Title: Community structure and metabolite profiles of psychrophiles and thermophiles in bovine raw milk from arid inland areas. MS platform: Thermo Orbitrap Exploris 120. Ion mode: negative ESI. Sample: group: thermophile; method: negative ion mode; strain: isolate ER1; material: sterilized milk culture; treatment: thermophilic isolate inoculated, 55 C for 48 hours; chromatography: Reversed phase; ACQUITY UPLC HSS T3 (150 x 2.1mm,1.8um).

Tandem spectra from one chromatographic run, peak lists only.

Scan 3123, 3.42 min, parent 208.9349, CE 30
   mass/charge      rel. int.
=============================
        50.626             80
        57.329             85
        60.429             86
        66.104            100
        68.589             85
        82.969             84
        95.501             82
       118.298             97
       171.799             96

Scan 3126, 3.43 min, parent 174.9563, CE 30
   mass/charge      rel. int.
=============================
        44.998             20
       118.967              9
       146.961            100
       174.956              8

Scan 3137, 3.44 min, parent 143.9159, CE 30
   mass/charge      rel. int.
=============================
        73.271              5
        99.926            100
       109.904              5
       143.916             27

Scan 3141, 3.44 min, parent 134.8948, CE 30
   mass/charge      rel. int.
=============================
        66.910              1
        67.086              1
        92.025              1
       110.083              1
       134.895            100

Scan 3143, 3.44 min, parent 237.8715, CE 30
   mass/charge      rel. int.
=============================
        52.315             39
        95.629             37
        98.026             36
       105.669             33
       237.872            100

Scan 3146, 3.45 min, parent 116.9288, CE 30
   mass/charge      rel. int.
=============================
        73.030              2
        99.926              2
       116.929            100

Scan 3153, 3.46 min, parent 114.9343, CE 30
   mass/charge      rel. int.
=============================
        42.526             14
        53.044             13
        58.539             17
        62.793             16
        71.014             13
        75.836             16
        81.304             14
        82.540             14
       114.934            100

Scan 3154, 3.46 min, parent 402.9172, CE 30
   mass/charge      rel. int.
=============================
        82.989             87
        96.927            100
       137.171             84
       158.980             99
       255.242             92
       305.011             87

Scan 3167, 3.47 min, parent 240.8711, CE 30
   mass/charge      rel. int.
=============================
        54.139             21
       107.540             24
       132.095             22
       153.954             26
       177.247             26
       206.656             27
       240.871            100

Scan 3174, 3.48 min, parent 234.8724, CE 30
   mass/charge      rel. int.
=============================
        57.437             41
        69.680             37
        73.466             31
        81.079             30
        86.308             33
        87.529             35
       100.184             41
       208.880             33
       234.873            100

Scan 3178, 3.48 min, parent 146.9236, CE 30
   mass/charge      rel. int.
=============================
        44.998             43
        73.054             33
       102.934             84
       118.967            100

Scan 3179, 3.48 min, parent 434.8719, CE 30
   mass/charge      rel. int.
=============================
        85.957             50
       103.125             46
       174.957            100
       432.122             52

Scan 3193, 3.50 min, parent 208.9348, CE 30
   mass/charge      rel. int.
=============================
        50.106            100
        53.660             84
        69.004             85

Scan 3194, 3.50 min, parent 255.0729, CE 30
   mass/charge      rel. int.
=============================
        67.355            100
       153.673             86
       158.220             95

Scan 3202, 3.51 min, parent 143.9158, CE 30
   mass/charge      rel. int.
=============================
        53.964              5
        84.886              5
        99.926            100
       143.916             24

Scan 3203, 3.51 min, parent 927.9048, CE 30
   mass/charge      rel. int.
=============================
       187.235            100
       300.378             83
       409.495             87
       743.510             83

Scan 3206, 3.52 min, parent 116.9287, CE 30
   mass/charge      rel. int.
=============================
        73.030              2
        99.926              2
       116.929            100

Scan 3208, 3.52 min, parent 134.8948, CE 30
   mass/charge      rel. int.
=============================
        59.082              7
       134.895            100

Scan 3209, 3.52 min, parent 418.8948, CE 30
   mass/charge      rel. int.
=============================
        91.097             31
       113.053             33
       174.957            100
       238.097             28
       239.794             29

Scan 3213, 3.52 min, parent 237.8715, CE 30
   mass/charge      rel. int.
=============================
        58.620             28
        77.493             28
       199.104             25
       225.854             33
       237.872            100

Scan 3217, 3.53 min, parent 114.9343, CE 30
   mass/charge      rel. int.
=============================
        40.395             14
        41.248             16
        49.117             13
        77.792             12
        99.742             15
       114.934            100

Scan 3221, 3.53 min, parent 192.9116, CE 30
   mass/charge      rel. int.
=============================
        61.988              3
        82.968              2
       102.933              3
       130.940              8
       134.037              3
       146.923              2
       174.901             18
       192.911            100

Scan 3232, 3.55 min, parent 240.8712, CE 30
   mass/charge      rel. int.
=============================
        64.472             28
        64.814             26
        91.334             27
       149.909             26
       167.901             34
       240.872            100

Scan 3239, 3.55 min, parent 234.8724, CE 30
   mass/charge      rel. int.
=============================
       172.554             58
       234.873            100

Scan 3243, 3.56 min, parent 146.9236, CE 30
   mass/charge      rel. int.
=============================
        44.998             74
        48.065             24
       102.934             49
       118.967            100

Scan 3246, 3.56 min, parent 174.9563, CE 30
   mass/charge      rel. int.
=============================
        44.998             22
       118.967              9
       146.961            100
       174.956              8

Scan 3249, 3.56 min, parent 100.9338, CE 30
   mass/charge      rel. int.
=============================
        57.035             37
        59.014             41
        73.030             70
       100.934            100

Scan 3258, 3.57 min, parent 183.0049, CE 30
   mass/charge      rel. int.
=============================
        50.903             28
        57.035             36
        99.984             33
       138.057             90
       147.123             32
       165.020             44
       183.005            100

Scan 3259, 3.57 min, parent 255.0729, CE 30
   mass/charge      rel. int.
=============================
        63.305             91
        66.389            100
        96.978             98
       110.277             88
       152.148            100

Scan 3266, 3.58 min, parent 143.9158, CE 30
   mass/charge      rel. int.
=============================
        99.926            100
       143.916             28

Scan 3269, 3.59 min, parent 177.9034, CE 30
   mass/charge      rel. int.
=============================
        46.701             62
       100.281             71
       101.634             59
       104.326             61
       134.500             65
       177.904            100

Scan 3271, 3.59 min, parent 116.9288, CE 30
   mass/charge      rel. int.
=============================
        73.030              2
        99.926              2
       116.929            100

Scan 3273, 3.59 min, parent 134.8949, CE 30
   mass/charge      rel. int.
=============================
        42.521              6
       134.895            100

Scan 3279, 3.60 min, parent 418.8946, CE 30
   mass/charge      rel. int.
=============================
        53.622             33
        54.242             32
        64.849             39
        76.626             29
        80.694             34
       107.865             28
       112.382             31
       157.368             36
       174.957            100
       203.729             30
       238.693             32
       243.880             31

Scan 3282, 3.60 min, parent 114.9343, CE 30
   mass/charge      rel. int.
=============================
        85.041             16
       102.989             16
       114.934            100

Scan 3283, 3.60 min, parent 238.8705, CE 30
   mass/charge      rel. int.
=============================
        54.983             25
       234.926             26
       238.871            100

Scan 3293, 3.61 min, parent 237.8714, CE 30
   mass/charge      rel. int.
=============================
        88.036             33
       156.021             36
       237.872            100

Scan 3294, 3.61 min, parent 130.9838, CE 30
   mass/charge      rel. int.
=============================
        51.463            100
        55.865             84
        57.867             87
        70.932             96
       119.872             98

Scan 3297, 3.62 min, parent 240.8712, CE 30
   mass/charge      rel. int.
=============================
        87.917             24
       104.019             27
       104.111             24
       240.872            100

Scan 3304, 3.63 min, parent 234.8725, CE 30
   mass/charge      rel. int.
=============================
        70.446             27
        75.104             35
        93.339             28
       102.493             30
       111.573             28
       112.810             28
       129.962             33
       234.874            100

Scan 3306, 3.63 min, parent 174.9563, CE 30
   mass/charge      rel. int.
=============================
        44.998             21
       118.967              8
       146.961            100
       174.956              8

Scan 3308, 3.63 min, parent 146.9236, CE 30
   mass/charge      rel. int.
=============================
        41.022             29
        44.998             74
        60.915             38
        78.990             31
       102.934             62
       118.967            100

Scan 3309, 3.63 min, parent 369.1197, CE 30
   mass/charge      rel. int.
=============================
       120.928             86
       125.013            100
       148.883             92
       284.778             98
       322.739             90

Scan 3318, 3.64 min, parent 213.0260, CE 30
   mass/charge      rel. int.
=============================
        64.062            100
        79.814             96

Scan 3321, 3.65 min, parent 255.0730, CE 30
   mass/charge      rel. int.
=============================
       170.797             56
       237.870            100

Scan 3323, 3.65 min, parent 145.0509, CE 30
   mass/charge      rel. int.
=============================
        46.027             40
        99.926             53
       100.926            100
       101.061             38
       145.051             64

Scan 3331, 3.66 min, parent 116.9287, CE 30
   mass/charge      rel. int.
=============================
        73.030              2
        99.926              2
       116.929            100

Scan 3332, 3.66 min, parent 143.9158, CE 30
   mass/charge      rel. int.
=============================
        99.926            100
       143.916             27

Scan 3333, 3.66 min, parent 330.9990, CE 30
   mass/charge      rel. int.
=============================
        51.330             91
        91.406             92
        97.412             90
       101.605             96
       117.331             95
       175.938             86
       291.475             94
       298.098             99
       300.096            100

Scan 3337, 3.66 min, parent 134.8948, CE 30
   mass/charge      rel. int.
=============================
        45.045              5
        58.046              5
        87.984              5
       111.928              5
       134.895            100

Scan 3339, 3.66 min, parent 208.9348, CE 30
   mass/charge      rel. int.
=============================
        61.469             94
        70.245             92
       149.632             83
       169.054            100

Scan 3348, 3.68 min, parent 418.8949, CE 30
   mass/charge      rel. int.
=============================
        59.361             31
        68.418             33
        87.848             31
       147.366             32
       174.957            100

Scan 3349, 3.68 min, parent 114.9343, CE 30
   mass/charge      rel. int.
=============================
        49.426             11
        52.915             11
        54.876              9
        69.577             10
        70.597             11
        97.168             11
       114.934            100

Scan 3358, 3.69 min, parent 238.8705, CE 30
   mass/charge      rel. int.
=============================
        54.183             33
        67.365             31
       132.494             32
       167.869             36
       176.207             30
       238.871            100

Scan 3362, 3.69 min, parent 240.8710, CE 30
   mass/charge      rel. int.
=============================
        56.605             38
        61.997             34
        65.507             30
       240.872            100

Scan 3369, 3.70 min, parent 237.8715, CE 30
   mass/charge      rel. int.
=============================
        55.920             38
        67.106             35
        91.217             38
       133.770             38
       237.871            100

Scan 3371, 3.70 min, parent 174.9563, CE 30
   mass/charge      rel. int.
=============================
        44.998             22
       118.967              9
       146.961            100
       174.956              8

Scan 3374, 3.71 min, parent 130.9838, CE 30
   mass/charge      rel. int.
=============================
        48.046             55
       102.989            100
       117.127             54

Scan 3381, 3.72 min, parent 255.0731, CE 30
   mass/charge      rel. int.
=============================
       156.042             62
       222.146             61
       236.849             59
       237.872            100

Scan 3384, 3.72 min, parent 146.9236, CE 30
   mass/charge      rel. int.
=============================
        40.431             24
        41.377             25
        42.153             24
        43.643             24
        47.039             28
       102.769             23
       102.933             57
       118.967            100
       122.802             25

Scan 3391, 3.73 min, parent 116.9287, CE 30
   mass/charge      rel. int.
=============================
        73.030              2
        99.926              2
       116.929            100

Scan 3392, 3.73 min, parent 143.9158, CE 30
   mass/charge      rel. int.
=============================
        54.156              5
        56.239              5
        73.779              5
        95.145              5
        95.742              5
        99.926            100
       101.462              5
       114.285              5
       143.916             25

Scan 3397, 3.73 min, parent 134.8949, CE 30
   mass/charge      rel. int.
=============================
        69.938              5
       134.895            100

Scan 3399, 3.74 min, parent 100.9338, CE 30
   mass/charge      rel. int.
=============================
        57.035             22
        59.014             27
        73.030             77
       100.934            100

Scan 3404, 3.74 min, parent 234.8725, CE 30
   mass/charge      rel. int.
=============================
       106.075             25
       184.538             27
       234.873            100

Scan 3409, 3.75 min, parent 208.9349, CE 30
   mass/charge      rel. int.
=============================
        53.161             91
        57.798             96
       112.834            100

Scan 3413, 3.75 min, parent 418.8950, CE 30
   mass/charge      rel. int.
=============================
        53.183             44
       150.748             38
       156.735             37
       174.956            100
       183.534             42
       329.823             42
       344.133             40

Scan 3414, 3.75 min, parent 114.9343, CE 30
   mass/charge      rel. int.
=============================
        41.969             11
        52.510             10
       114.934            100

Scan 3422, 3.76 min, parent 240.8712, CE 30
   mass/charge      rel. int.
=============================
        55.502             22
       115.626             23
       240.871            100

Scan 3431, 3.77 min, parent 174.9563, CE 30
   mass/charge      rel. int.
=============================
        44.998             21
       118.966              9
       146.961            100
       174.956              8

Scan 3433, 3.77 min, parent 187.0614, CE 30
   mass/charge      rel. int.
=============================
        64.948             52
       125.097            100
       163.025             58
       187.059             78

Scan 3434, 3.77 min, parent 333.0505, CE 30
   mass/charge      rel. int.
=============================
        57.690             48
        59.255             60
        74.141             53
       107.899             66
       130.354             57
       154.948            100
       211.706             54

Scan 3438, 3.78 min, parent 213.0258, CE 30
   mass/charge      rel. int.
=============================
       103.722             61
       197.992            100

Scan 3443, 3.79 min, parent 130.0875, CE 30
   mass/charge      rel. int.
=============================
        85.660             10
       130.088            100

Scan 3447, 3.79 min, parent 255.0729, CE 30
   mass/charge      rel. int.
=============================
        68.369             91
        71.201             94
        77.444            100
        84.268             98
        97.800             95
       238.545             91

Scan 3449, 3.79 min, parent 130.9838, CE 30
   mass/charge      rel. int.
=============================
        61.475             84
       115.209             87
       116.068            100
       118.868            100

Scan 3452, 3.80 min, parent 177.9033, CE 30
   mass/charge      rel. int.
=============================
        45.419             41
        45.447             49
        50.070             44
        91.481             44
       149.318             46
       162.532             50
       177.903            100

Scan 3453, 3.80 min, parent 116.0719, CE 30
   mass/charge      rel. int.
=============================
        99.926             37
       116.072            100

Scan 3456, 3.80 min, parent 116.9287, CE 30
   mass/charge      rel. int.
=============================
        73.030              2
        99.926              2
       116.929            100

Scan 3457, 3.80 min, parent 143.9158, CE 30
   mass/charge      rel. int.
=============================
        64.776              6
        69.390              6
        99.926            100
       143.916             26

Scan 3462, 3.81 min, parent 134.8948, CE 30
   mass/charge      rel. int.
=============================
        55.075              4
        66.094              4
       134.895            100

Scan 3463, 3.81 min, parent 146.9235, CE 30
   mass/charge      rel. int.
=============================
        40.528             25
        44.998             58
        60.705             25
        82.469             22
       100.160             27
       102.934             58
       118.967            100

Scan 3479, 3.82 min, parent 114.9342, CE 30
   mass/charge      rel. int.
=============================
        41.748              8
        41.902              9
       108.215              9
       114.934            100

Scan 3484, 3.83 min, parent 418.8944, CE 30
   mass/charge      rel. int.
=============================
        67.697             36
        82.703             42
       115.672             39
       128.820             38
       155.079             36
       174.957            100
       234.818             40

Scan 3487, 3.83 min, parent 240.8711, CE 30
   mass/charge      rel. int.
=============================
        63.907             27
       189.901             24
       231.139             22
       240.872            100

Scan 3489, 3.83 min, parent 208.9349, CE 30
   mass/charge      rel. int.
=============================
        73.035            100
       121.594             98

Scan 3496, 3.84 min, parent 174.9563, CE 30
   mass/charge      rel. int.
=============================
        44.998             20
       118.966              9
       146.961            100
       174.956              7

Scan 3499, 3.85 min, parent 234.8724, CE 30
   mass/charge      rel. int.
=============================
        59.798             30
       118.127             29
       149.537             35
       187.243             31
       234.873            100

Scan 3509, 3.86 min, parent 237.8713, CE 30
   mass/charge      rel. int.
=============================
        90.363             35
       138.242             34
       200.409             35
       237.872            100

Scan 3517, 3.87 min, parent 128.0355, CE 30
   mass/charge      rel. int.
=============================
        58.598             22
       128.036            100

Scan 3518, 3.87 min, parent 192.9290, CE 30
   mass/charge      rel. int.
=============================
       101.272             26
       149.060             24
       164.455             24
       174.901            100
